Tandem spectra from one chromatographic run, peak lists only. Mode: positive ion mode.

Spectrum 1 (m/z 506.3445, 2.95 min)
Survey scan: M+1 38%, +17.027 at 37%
```text
(44.054 5000)
(62.058 5000)
(81.072 5000)
(83.036 5000)
(136.071 5000)
(142.814 5000)
(175.841 5000)
(176.812 5000)
(193.144 5000)
(196.916 5000)
(259.044 5000)
(260.964 5000)
(261.071 5000)
(299.272 5000)
(339.142 5000)
(339.738 5000)
(346.883 5000)
(361.755 5000)
(365.329 9999)
(377.976 4284)
(379.381 4284)
(380.200 4284)
(381.898 4284)
(382.310 4284)
(383.752 4284)
(386.079 5000)
(387.101 5000)
(404.180 5000)
(406.880 5000)
(415.999 5000)
(454.486 5000)
(459.262 5000)
(463.292 9999)
(475.283 5000)
(488.332 5000)
(503.923 5000)
```

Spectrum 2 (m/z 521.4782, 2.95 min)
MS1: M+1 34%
```text
(46.035 3334)
(67.060 3334)
(69.071 3334)
(69.987 3334)
(71.090 3334)
(80.925 3334)
(81.054 3334)
(83.085 3334)
(85.103 9999)
(95.087 3334)
(97.105 6667)
(109.102 3334)
(119.972 3334)
(121.100 3334)
(123.121 3334)
(127.001 3334)
(135.120 3334)
(156.097 6667)
(184.079 6667)
(204.136 3334)
(209.199 6667)
(211.049 3334)
(211.212 6667)
(265.256 3334)
(322.082 3334)
(365.332 2856)
(368.382 2856)
(385.080 3334)
(394.874 3334)
(403.217 6667)
(444.330 3334)
(460.229 3334)
(475.394 3334)
(488.748 3334)
(504.728 3334)
(506.972 3334)
```

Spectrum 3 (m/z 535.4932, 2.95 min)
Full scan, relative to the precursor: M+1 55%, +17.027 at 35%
```text
(54.996 3332)
(95.096 3332)
(125.153 3332)
(136.834 3332)
(163.872 3332)
(184.081 3332)
(212.862 3332)
(221.094 3332)
(281.075 6664)
(281.938 3332)
(286.722 3332)
(290.861 3332)
(296.768 3332)
(328.097 3332)
(350.741 3332)
(352.104 3332)
(380.952 2856)
(382.728 2856)
(384.823 2856)
(385.971 2856)
(386.770 2856)
(390.063 2856)
(393.384 2856)
(393.891 2856)
(394.664 2856)
(395.284 2856)
(396.271 2856)
(402.396 2856)
(406.047 2856)
(408.148 2856)
(415.059 3332)
(470.522 3332)
(503.129 3332)
(521.476 9999)
(532.934 3332)
(535.500 6664)
```

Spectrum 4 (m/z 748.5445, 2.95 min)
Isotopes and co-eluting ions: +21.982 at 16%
```text
(48.058 1999)
(74.945 1999)
(90.919 1999)
(184.066 1999)
(230.011 1999)
(264.913 1999)
(281.061 1999)
(315.740 1999)
(332.032 1999)
(333.290 1999)
(336.165 1999)
(368.438 1999)
(427.192 3999)
(499.268 1999)
(509.317 1714)
(515.795 1714)
(519.286 1714)
(521.424 1714)
(522.487 1714)
(522.680 1714)
(522.972 1714)
(523.323 1714)
(525.008 1714)
(527.455 1714)
(527.940 1714)
(532.726 1999)
(535.500 1999)
(549.520 3999)
(560.159 1999)
(560.515 1999)
(563.523 9999)
(657.300 1999)
(669.066 1999)
(679.488 1999)
(707.121 1999)
(742.185 1999)
```

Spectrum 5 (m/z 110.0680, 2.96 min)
```text
(44.044 968)
(44.900 968)
(45.940 968)
(46.975 968)
(49.904 968)
(52.029 1129)
(54.043 8173)
(55.031 968)
(56.052 968)
(58.071 968)
(59.918 968)
(63.072 968)
(67.030 968)
(68.010 968)
(68.903 968)
(72.044 968)
(76.070 968)
(76.928 968)
(77.971 968)
(79.907 1129)
(82.071 9999)
(86.007 968)
(88.997 968)
(92.051 968)
(100.903 968)
(103.138 968)
(103.899 968)
(104.108 968)
(105.086 968)
(107.141 968)
```

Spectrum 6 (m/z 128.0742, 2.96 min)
```text
(41.037 9999)
(41.952 4284)
(42.961 4284)
(44.053 9999)
(46.065 4284)
(48.930 5000)
(51.902 4284)
(54.037 9999)
(55.053 4284)
(58.069 4284)
(62.072 4284)
(64.026 4284)
(65.894 4284)
(66.042 4284)
(66.940 4284)
(68.051 4284)
(69.007 5000)
(80.054 5000)
(81.051 5000)
(82.071 9999)
(84.091 5000)
(85.084 4284)
(86.059 4284)
(88.963 4284)
(89.957 4284)
(91.061 4284)
(95.066 4284)
(96.076 4284)
(100.944 4284)
(103.852 4284)
(108.032 4284)
(108.959 4284)
(111.044 4284)
(114.062 4284)
(115.076 4284)
(121.913 4284)
```

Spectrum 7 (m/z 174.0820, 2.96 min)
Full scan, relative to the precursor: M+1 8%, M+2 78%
```text
(40.057 997)
(42.036 1163)
(43.012 1163)
(44.053 997)
(45.033 1163)
(47.993 997)
(54.080 997)
(55.019 2326)
(56.050 2326)
(57.035 1163)
(58.067 997)
(58.989 997)
(68.049 2326)
(74.026 1163)
(74.931 8339)
(84.046 5815)
(86.097 1163)
(104.117 1163)
(110.063 9999)
(111.006 1163)
(112.039 1163)
(121.834 997)
(125.879 1163)
(128.072 4653)
(129.060 1163)
(130.065 3491)
(130.901 997)
(132.079 997)
(138.131 997)
(138.958 1163)
(144.955 997)
(145.889 997)
(146.057 1163)
(157.082 2326)
(165.025 1163)
(169.174 1163)
```

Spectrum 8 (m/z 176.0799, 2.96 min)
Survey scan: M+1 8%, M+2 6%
```text
(43.019 1714)
(44.016 1714)
(44.979 1714)
(48.912 1714)
(49.908 1714)
(52.054 1714)
(56.052 1999)
(58.994 1714)
(61.010 6000)
(70.067 1714)
(70.976 1999)
(72.047 1714)
(74.023 1714)
(74.932 9999)
(76.929 3999)
(78.039 1999)
(105.053 1999)
(107.054 1999)
(109.879 1714)
(113.109 1999)
(118.068 1714)
(119.076 1714)
(119.923 1999)
(120.071 1714)
(122.010 1714)
(128.923 1714)
(130.069 3999)
(131.073 1999)
(132.045 1999)
(133.045 1999)
(135.898 1714)
(136.110 1999)
(139.115 1714)
(140.057 1714)
(141.917 1714)
(158.086 1999)
```

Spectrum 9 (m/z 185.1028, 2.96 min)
```text
(58.071 683)
(82.071 4321)
(86.067 185)
(110.068 9999)
```

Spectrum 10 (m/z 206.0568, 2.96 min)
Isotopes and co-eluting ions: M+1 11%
```text
(42.034 556)
(43.024 556)
(44.982 477)
(53.038 556)
(57.034 556)
(58.071 2225)
(58.997 2225)
(60.044 556)
(67.028 556)
(80.052 1669)
(81.056 556)
(82.071 3259)
(83.084 556)
(84.046 1669)
(86.007 2225)
(86.995 556)
(88.044 556)
(96.044 556)
(99.017 556)
(100.025 5405)
(102.058 556)
(105.001 556)
(110.068 9999)
(111.012 556)
(114.045 556)
(124.027 556)
(128.066 556)
(132.011 1113)
(134.099 556)
(142.035 1669)
(146.033 1113)
(160.119 556)
(161.070 556)
(164.082 556)
(187.968 556)
(188.860 556)
```

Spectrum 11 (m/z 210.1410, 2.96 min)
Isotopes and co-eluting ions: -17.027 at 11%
```text
(42.035 2475)
(45.034 825)
(50.056 825)
(56.953 825)
(59.048 3300)
(69.067 825)
(70.068 3300)
(74.931 5795)
(87.049 825)
(88.077 9999)
(91.965 825)
(106.089 4126)
(113.015 825)
(115.958 4853)
(118.089 2475)
(123.016 1650)
(131.068 825)
(133.035 825)
(136.092 707)
(136.870 707)
(137.048 707)
(138.094 825)
(140.120 707)
(141.894 707)
(144.107 707)
(147.032 707)
(149.890 707)
(150.059 825)
(151.863 707)
(155.177 707)
(156.943 707)
(157.999 707)
(160.999 707)
(181.211 825)
(182.990 825)
(183.938 707)
```

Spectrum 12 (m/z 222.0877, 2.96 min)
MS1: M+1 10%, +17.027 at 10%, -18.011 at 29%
```text
(44.013 342)
(45.034 342)
(49.909 171)
(54.035 342)
(55.022 342)
(56.051 9633)
(57.036 171)
(61.013 9999)
(70.064 171)
(72.044 684)
(74.060 854)
(74.933 513)
(80.055 342)
(84.045 1522)
(85.031 342)
(87.028 684)
(98.064 171)
(98.975 1982)
(102.056 1567)
(104.054 5746)
(104.999 171)
(110.063 3918)
(115.959 171)
(119.072 171)
(128.075 3061)
(130.053 684)
(133.034 1237)
(134.099 146)
(135.033 146)
(150.062 342)
(156.066 171)
(158.102 342)
(169.214 171)
(174.081 1799)
(176.117 513)
(205.075 171)
```

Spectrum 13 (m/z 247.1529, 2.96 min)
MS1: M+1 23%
```text
(41.039 276)
(43.057 236)
(45.067 236)
(48.062 236)
(56.053 551)
(60.082 1378)
(61.016 276)
(74.026 551)
(78.960 276)
(86.984 276)
(88.045 276)
(91.053 276)
(102.061 276)
(104.062 276)
(115.059 276)
(117.073 276)
(118.068 1804)
(119.033 276)
(119.851 276)
(130.068 551)
(132.089 551)
(136.069 1378)
(142.071 551)
(144.085 2531)
(145.070 276)
(146.064 9999)
(155.068 276)
(159.096 1489)
(160.082 276)
(169.076 551)
(170.069 551)
(180.108 236)
(187.093 276)
(188.074 3183)
(201.095 276)
(216.246 276)
```

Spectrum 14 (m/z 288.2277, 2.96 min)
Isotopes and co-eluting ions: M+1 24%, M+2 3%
```text
(43.019 336)
(44.051 288)
(45.921 288)
(48.934 288)
(57.073 1008)
(60.083 1344)
(67.053 336)
(75.041 672)
(85.032 9999)
(95.084 336)
(97.069 336)
(119.084 336)
(127.118 336)
(144.104 1008)
(146.066 336)
(167.070 336)
(170.067 336)
(188.071 672)
(201.074 336)
(202.085 288)
(203.019 288)
(205.230 288)
(205.996 336)
(207.082 288)
(207.220 288)
(207.941 288)
(210.231 288)
(212.190 288)
(214.102 288)
(214.888 336)
(216.814 288)
(217.245 288)
(222.067 288)
(222.821 288)
(229.147 672)
(288.226 1008)
```

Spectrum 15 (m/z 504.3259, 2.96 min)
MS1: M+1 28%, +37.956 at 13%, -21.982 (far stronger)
```text
(85.032 6000)
(86.948 1999)
(140.968 1999)
(151.060 1999)
(157.048 1999)
(176.993 1999)
(185.045 1999)
(212.864 1999)
(263.243 1999)
(286.991 1999)
(330.867 1999)
(335.191 1999)
(339.052 1999)
(351.281 1999)
(363.290 1999)
(374.941 1714)
(378.079 1714)
(379.307 1714)
(380.683 1714)
(381.316 1714)
(382.209 1714)
(382.692 1999)
(384.101 3999)
(385.198 1714)
(387.729 1714)
(388.094 1714)
(388.790 1714)
(430.967 1999)
(433.776 1999)
(443.246 1999)
(446.409 1999)
(461.285 9999)
(476.350 1999)
(486.275 1999)
(487.118 1999)
(504.327 3999)
```

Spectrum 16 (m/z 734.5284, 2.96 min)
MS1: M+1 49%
```text
(108.083 251)
(123.908 251)
(184.079 2018)
(185.084 503)
(186.085 754)
(239.235 251)
(291.305 251)
(311.261 503)
(321.686 251)
(324.264 251)
(325.118 251)
(393.236 251)
(393.938 251)
(430.760 251)
(443.267 251)
(448.287 216)
(452.971 216)
(455.931 216)
(456.426 251)
(457.923 216)
(458.079 216)
(461.270 754)
(484.878 251)
(498.279 251)
(501.066 251)
(504.327 251)
(522.519 251)
(547.844 503)
(549.516 9999)
(549.648 251)
(559.204 251)
(577.548 251)
(619.756 251)
(633.091 251)
(666.396 251)
(726.945 251)
```

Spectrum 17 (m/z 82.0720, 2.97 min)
```text
(40.024 4284)
(41.024 9999)
(43.064 4284)
(43.958 4284)
(45.915 4284)
(49.007 4284)
(49.993 4284)
(52.027 5000)
(54.045 5000)
(63.934 4284)
(65.974 4284)
(66.969 4284)
(68.991 4284)
(73.997 4284)
(75.938 4284)
(76.056 4284)
(77.035 4284)
(79.988 4284)
```

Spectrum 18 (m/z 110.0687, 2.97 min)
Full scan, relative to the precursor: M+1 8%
```text
(52.027 474)
(53.036 155)
(54.043 3879)
(58.072 1178)
(82.071 9999)
(100.084 116)
```

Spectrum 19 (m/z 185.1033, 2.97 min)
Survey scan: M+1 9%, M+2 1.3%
```text
(54.042 110)
(58.071 475)
(82.072 4045)
(110.069 9999)
```

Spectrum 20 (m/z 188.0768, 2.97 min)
```text
(54.044 196)
(58.070 1660)
(60.046 131)
(82.072 3086)
(86.063 196)
(100.080 196)
(110.070 9999)
(113.075 196)
(118.068 262)
(143.085 131)
(144.085 131)
```

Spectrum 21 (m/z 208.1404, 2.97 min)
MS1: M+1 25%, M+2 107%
```text
(43.966 791)
(57.031 791)
(58.066 791)
(59.050 1582)
(60.081 3163)
(65.031 791)
(77.040 791)
(79.054 3163)
(85.936 791)
(87.924 791)
(94.025 791)
(98.022 791)
(99.069 791)
(102.018 1582)
(103.056 9999)
(107.054 4802)
(120.086 791)
(121.023 791)
(124.074 791)
(131.055 3163)
(136.888 791)
(147.832 678)
(149.057 791)
(151.918 678)
(152.059 678)
(153.043 678)
(157.990 678)
(163.070 791)
(168.993 791)
(170.029 791)
(172.101 1582)
(173.897 791)
(178.133 1582)
(192.145 1582)
(193.148 3163)
(203.982 791)
```

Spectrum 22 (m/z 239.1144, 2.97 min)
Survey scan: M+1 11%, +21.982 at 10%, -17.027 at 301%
```text
(41.038 1538)
(44.934 1318)
(47.915 1318)
(49.073 1318)
(66.046 1538)
(68.099 1538)
(69.070 1538)
(86.098 9999)
(96.033 1538)
(103.056 1538)
(126.005 1538)
(152.076 1538)
(175.096 1318)
(176.001 1318)
(177.079 1318)
(177.200 1318)
(179.097 1318)
(182.903 1318)
(183.080 1538)
(184.066 1318)
(184.908 1318)
(185.999 1318)
(187.068 1318)
(188.059 1318)
(190.963 1318)
(192.138 1318)
(193.148 1318)
(193.793 1318)
(195.238 1318)
(195.951 1318)
(196.089 1318)
(203.895 1538)
(208.176 3076)
(217.935 1538)
(221.148 1538)
(221.968 1538)
```

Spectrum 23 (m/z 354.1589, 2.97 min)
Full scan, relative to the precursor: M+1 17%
```text
(76.042 369)
(77.041 369)
(94.067 493)
(122.067 493)
(130.068 6362)
(132.084 369)
(134.063 1240)
(136.075 615)
(140.072 369)
(150.062 9423)
(152.074 9999)
(154.095 493)
(157.087 493)
(158.088 615)
(159.096 1556)
(161.075 369)
(163.094 3591)
(164.077 369)
(181.100 2073)
(188.074 493)
(203.085 493)
(207.082 2627)
(219.080 369)
(225.095 6225)
(237.096 493)
(249.112 3298)
(263.127 2741)
(267.120 2961)
(275.122 4450)
(279.122 1334)
(280.128 1070)
(281.143 5263)
(292.154 3178)
(293.138 4340)
(310.163 1437)
(354.155 493)
```

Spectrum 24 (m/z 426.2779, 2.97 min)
```text
(44.051 4946)
(57.074 758)
(62.063 1516)
(71.087 758)
(83.086 758)
(101.064 1516)
(115.035 758)
(130.068 2274)
(134.060 758)
(140.077 758)
(147.052 758)
(150.059 3032)
(152.076 3032)
(154.091 1516)
(155.012 758)
(159.095 1516)
(163.101 1516)
(164.073 758)
(181.102 2274)
(185.788 758)
(193.101 1516)
(202.877 758)
(207.080 758)
(211.206 758)
(212.040 758)
(217.148 758)
(225.093 3791)
(227.189 758)
(232.180 758)
(249.112 1516)
(267.127 1516)
(275.124 3032)
(281.138 3032)
(285.256 9999)
(292.157 2274)
(293.135 1516)
```

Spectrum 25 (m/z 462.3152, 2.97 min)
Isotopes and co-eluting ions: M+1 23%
```text
(44.053 2927)
(73.049 2927)
(86.933 1463)
(96.968 1463)
(125.864 1463)
(147.071 2927)
(256.222 1463)
(285.256 2927)
(287.892 1255)
(289.121 1255)
(289.716 1255)
(289.934 1255)
(291.681 1255)
(292.111 1463)
(294.745 1255)
(296.071 1255)
(296.828 1255)
(298.093 1255)
(301.234 1255)
(302.357 1255)
(317.961 1255)
(318.367 1255)
(320.892 1255)
(321.837 1255)
(321.976 1255)
(324.070 1255)
(333.116 1255)
(334.176 1255)
(336.845 1255)
(341.032 9999)
(342.070 1255)
(343.293 1255)
(344.122 1255)
(345.876 1255)
(418.436 1463)
(429.096 2927)
```

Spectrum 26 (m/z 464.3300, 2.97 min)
```text
(44.049 6664)
(86.081 3332)
(99.116 3332)
(131.898 3332)
(182.198 3332)
(236.986 3332)
(251.121 3332)
(275.113 3332)
(295.020 3332)
(301.246 2856)
(301.844 2856)
(302.758 2856)
(303.162 2856)
(341.029 9999)
(343.033 6664)
(347.925 2856)
(348.201 2856)
(349.277 2856)
(350.044 2856)
(356.203 2856)
(357.076 2856)
(357.347 2856)
(358.714 2856)
(359.393 2856)
(359.747 2856)
(362.739 2856)
(363.030 2856)
(363.247 2856)
(363.371 2856)
(371.742 3332)
(389.119 3332)
(392.860 3332)
(429.094 3332)
(431.116 6664)
(447.341 3332)
(455.298 3332)
```

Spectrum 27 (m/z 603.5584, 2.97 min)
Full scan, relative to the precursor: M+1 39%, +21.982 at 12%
```text
(43.055 558)
(53.927 279)
(64.950 279)
(67.056 279)
(81.071 558)
(83.086 279)
(93.073 279)
(95.085 279)
(97.105 279)
(109.101 279)
(116.067 279)
(121.071 279)
(123.117 558)
(135.118 558)
(149.136 558)
(151.154 279)
(153.130 279)
(158.077 279)
(161.136 279)
(184.075 279)
(244.770 279)
(265.263 837)
(267.272 279)
(319.080 279)
(321.273 279)
(363.095 279)
(372.162 279)
(389.325 279)
(412.869 279)
(482.378 279)
(488.561 279)
(503.576 279)
(508.131 279)
(543.111 279)
(551.514 279)
(603.549 9999)
```

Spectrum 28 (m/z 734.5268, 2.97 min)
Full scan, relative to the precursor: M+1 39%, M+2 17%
```text
(86.074 297)
(94.082 297)
(122.110 297)
(130.175 297)
(157.119 297)
(171.948 297)
(184.075 1892)
(184.808 297)
(185.076 593)
(189.972 297)
(218.984 297)
(324.264 297)
(333.036 297)
(339.243 297)
(350.191 297)
(359.046 297)
(367.147 297)
(373.253 297)
(383.319 297)
(387.787 297)
(402.010 297)
(410.024 297)
(420.240 297)
(433.161 297)
(445.886 593)
(452.385 297)
(480.293 297)
(496.321 297)
(497.323 297)
(498.298 297)
(502.438 297)
(504.914 297)
(548.479 297)
(549.513 9999)
(551.943 297)
(603.563 1921)
```

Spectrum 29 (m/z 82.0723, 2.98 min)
```text
(40.015 1999)
(41.023 1714)
(42.037 1999)
(42.982 1714)
(45.070 1714)
(46.051 1714)
(49.069 1714)
(51.054 1714)
(52.035 1999)
(54.045 9999)
(55.018 1714)
(57.891 1714)
(64.944 1714)
(65.098 1714)
(65.894 1714)
(69.945 1714)
(71.033 1714)
(74.943 1999)
(79.078 1714)
```

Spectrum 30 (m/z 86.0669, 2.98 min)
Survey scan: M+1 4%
```text
(40.040 9999)
(40.971 8568)
(42.036 9999)
(42.980 8568)
(44.013 8568)
(47.963 8568)
(53.044 8568)
(54.045 9999)
(55.059 8568)
(56.006 8568)
(56.958 8568)
(58.066 8568)
(58.997 8568)
(60.019 8568)
(61.900 8568)
(66.041 9999)
(68.051 8568)
(69.037 8568)
(69.939 8568)
(72.911 8568)
(73.998 8568)
(78.079 8568)
(78.980 8568)
(80.039 8568)
```

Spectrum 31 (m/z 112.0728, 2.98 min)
```text
(40.953 4284)
(42.036 5000)
(43.036 4284)
(46.986 5000)
(50.906 4284)
(52.016 5000)
(54.044 9999)
(55.046 4284)
(56.059 4284)
(58.995 4284)
(63.049 4284)
(63.935 4284)
(64.941 4284)
(67.030 5000)
(68.011 5000)
(69.046 5000)
(69.899 5000)
(70.067 9999)
(71.023 4284)
(72.947 4284)
(76.960 4284)
(77.920 4284)
(78.027 4284)
(79.994 4284)
(81.081 4284)
(82.070 9999)
(83.057 9999)
(84.071 5000)
(84.988 4284)
(87.036 4284)
(94.039 5000)
(95.031 9999)
(97.076 4284)
(100.041 4284)
(101.065 4284)
(110.081 5000)
```

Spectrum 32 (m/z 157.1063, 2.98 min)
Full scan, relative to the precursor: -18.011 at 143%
```text
(41.907 439)
(43.905 439)
(45.998 439)
(47.075 439)
(47.988 439)
(54.989 512)
(55.973 439)
(57.070 439)
(59.031 439)
(60.951 439)
(61.976 439)
(68.997 439)
(69.955 439)
(70.978 439)
(74.936 9999)
(77.003 439)
(80.870 439)
(82.883 439)
(83.060 1024)
(84.096 439)
(89.860 439)
(90.865 439)
(95.022 512)
(98.988 512)
(113.071 439)
(115.958 439)
(117.056 439)
(117.984 439)
(118.952 439)
(119.070 439)
(120.989 439)
(124.828 512)
(125.092 439)
(125.893 439)
(127.045 439)
(130.076 512)
```

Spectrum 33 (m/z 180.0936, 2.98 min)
```text
(45.033 275)
(53.042 458)
(74.932 275)
(77.040 6240)
(105.035 9999)
```

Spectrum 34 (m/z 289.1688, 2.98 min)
```text
(53.041 3999)
(75.060 1999)
(77.043 1999)
(85.035 3999)
(86.033 6000)
(93.071 1999)
(105.035 9999)
(107.086 3999)
(108.984 1999)
(110.068 3999)
(111.084 1999)
(114.986 1999)
(127.937 1999)
(129.937 1999)
(130.066 3999)
(132.011 1999)
(163.083 6000)
(165.074 1999)
(168.147 6000)
(173.063 1999)
(181.096 6000)
(182.840 1999)
(191.088 1999)
(203.002 1714)
(204.108 1999)
(209.118 1999)
(226.138 7997)
(233.963 1999)
(243.138 1999)
(244.151 1999)
(246.999 3999)
(249.050 1999)
(271.070 1999)
(272.140 1999)
(277.016 1999)
(285.021 1999)
```

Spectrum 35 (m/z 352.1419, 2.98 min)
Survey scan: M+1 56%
```text
(85.031 5000)
(89.114 5000)
(140.072 9999)
(141.924 5000)
(152.075 5000)
(154.093 5000)
(163.085 5000)
(169.081 5000)
(170.993 5000)
(177.027 5000)
(197.112 5000)
(204.786 5000)
(226.138 9999)
(241.881 4284)
(242.233 4284)
(243.135 4284)
(243.249 4284)
(244.850 4284)
(247.094 4284)
(249.747 4284)
(251.004 4284)
(254.971 5000)
(257.067 4284)
(257.777 4284)
(258.107 4284)
(259.058 4284)
(265.218 5000)
(271.079 5000)
(271.301 5000)
(273.117 4284)
(284.886 5000)
(288.126 5000)
(292.114 5000)
(292.984 5000)
(328.003 5000)
(334.135 5000)
```

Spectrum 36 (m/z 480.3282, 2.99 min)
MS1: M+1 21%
```text
(44.050 7309)
(62.062 1987)
(81.070 167)
(86.099 250)
(95.090 417)
(97.102 167)
(104.113 1356)
(109.103 250)
(111.117 167)
(123.122 167)
(135.123 167)
(137.137 167)
(142.033 167)
(155.018 334)
(173.029 167)
(184.080 2097)
(198.060 417)
(216.070 517)
(247.253 167)
(265.263 250)
(308.303 968)
(327.309 250)
(338.243 167)
(339.303 9999)
(391.238 167)
(419.285 167)
(420.106 167)
(450.320 785)
(462.313 250)
(468.330 1196)
(480.334 167)
```

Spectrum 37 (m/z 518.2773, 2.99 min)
```text
(51.023 467)
(114.888 467)
(133.094 467)
(151.839 467)
(187.076 467)
(189.817 467)
(198.054 467)
(216.073 467)
(247.248 467)
(265.277 467)
(275.129 467)
(308.310 1400)
(339.306 9999)
(374.441 400)
(375.056 400)
(376.033 400)
(378.742 400)
(379.360 400)
(381.155 400)
(381.331 467)
(382.756 400)
(382.965 400)
(383.243 400)
(384.438 400)
(386.704 400)
(388.012 400)
(388.815 400)
(389.395 400)
(404.816 400)
(408.396 467)
(419.291 467)
(429.511 467)
(443.472 467)
(457.223 2634)
(500.340 467)
(518.275 467)
```

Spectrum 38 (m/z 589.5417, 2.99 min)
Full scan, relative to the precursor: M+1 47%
```text
(56.070 1999)
(79.998 1999)
(159.155 1999)
(186.097 1999)
(210.890 1999)
(249.030 1999)
(251.253 3999)
(265.261 1999)
(282.996 1999)
(307.679 1999)
(383.257 1999)
(383.672 1999)
(417.112 1714)
(420.054 1714)
(423.240 1714)
(424.128 1714)
(425.089 1714)
(425.298 1714)
(428.346 1714)
(430.327 1714)
(430.875 1714)
(432.773 1714)
(434.391 1714)
(436.700 1714)
(437.155 1714)
(438.778 1714)
(441.500 1714)
(442.161 1714)
(442.694 1714)
(457.214 3999)
(461.304 1999)
(466.006 1999)
(500.010 1999)
(516.961 1999)
(546.155 1999)
(589.543 9999)
```

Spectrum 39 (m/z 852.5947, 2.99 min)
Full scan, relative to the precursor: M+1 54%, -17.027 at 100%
```text
(105.949 128)
(120.029 128)
(165.837 128)
(173.831 128)
(198.044 128)
(225.228 128)
(242.811 256)
(285.955 128)
(294.106 128)
(311.266 256)
(330.776 128)
(334.087 128)
(339.290 128)
(385.188 128)
(402.028 128)
(573.520 128)
(573.745 128)
(574.503 128)
(575.527 9999)
(575.838 128)
(577.545 384)
(581.344 256)
(584.602 128)
(589.536 384)
(591.605 128)
(599.328 128)
(637.342 128)
(653.584 256)
(662.970 128)
(667.522 128)
(697.008 128)
(701.207 128)
(704.285 128)
(765.471 128)
(815.833 128)
(826.740 128)
```

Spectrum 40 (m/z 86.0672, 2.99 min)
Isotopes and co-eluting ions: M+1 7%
```text
(40.016 9999)
(40.983 9999)
(41.986 9999)
(44.015 9999)
(47.063 9999)
(48.900 9999)
(54.044 9999)
(57.971 9999)
(60.042 9999)
(66.965 9999)
(74.084 9999)
(75.915 9999)
(77.075 9999)
(80.905 9999)
```

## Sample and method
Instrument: ABI Sciex 6600 TripleTOF
Sample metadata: run type: pooled QC; chromatography: Reversed phase; ACQUITY UPLC BEH Amide (100 x 2.1mm,1.7um); material: Breast cancer cells; treatment: quality control; sample source: MCF-7 cell
Data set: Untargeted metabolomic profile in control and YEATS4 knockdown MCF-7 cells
